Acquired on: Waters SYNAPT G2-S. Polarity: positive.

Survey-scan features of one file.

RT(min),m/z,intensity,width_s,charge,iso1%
8.99,419.275,3.0e3,12,-,-
9.07,331.223,3.1e3,17,1,24
9.07,375.249,3.0e3,17,-,-
9.13,309.202,7.5e3,16,1,21
9.21,297.239,2.2e4,13,1,17
9.21,228.232,2.5e3,16,-,-
9.21,487.359,2.4e3,23,1,28
9.27,473.343,1.9e4,16,-,-
9.27,517.369,1.6e4,16,-,-
9.27,429.318,1.0e4,16,1,24
9.27,341.265,9.4e3,16,1,20
9.27,385.291,5.0e3,16,1,21
9.27,561.395,4.0e3,28,-,-
9.27,443.333,3.9e3,20,1,15
9.41,170.097,6.2e3,250,1,20
9.41,184.889,3.9e3,89,-,-
9.46,311.255,6.6e4,15,1,17
9.46,355.281,1.9e4,20,-,-
9.54,337.234,2.2e4,13,-,-
9.60,399.307,5.4e3,36,-,-
9.68,173.079,9.7e3,263,-,-
9.74,325.271,1.8e4,12,1,20
9.74,217.105,5.9e3,258,-,-
9.81,369.297,4.2e3,20,1,20
9.87,501.375,6.8e3,16,-,-
9.87,457.348,5.0e3,16,-,-
9.87,413.322,4.4e3,16,-,-
9.87,226.951,4.2e3,183,1,6
10.01,550.626,3.6e3,20,-,-
10.01,437.185,2.5e3,20,-,-
10.53,158.964,2.7e3,183,-,-
10.60,413.265,2.5e4,16,1,20
10.60,394.300,4.5e3,16,-,-
10.60,397.328,3.7e3,16,-,-
10.60,429.240,2.6e3,28,-,-
10.66,215.125,3.3e3,263,-,-
11.12,441.297,6.5e3,23,1,26
12.18,610.183,5.3e3,16,1,56
12.50,684.200,2.3e3,20,-,-
12.83,685.433,1.0e4,16,1,50
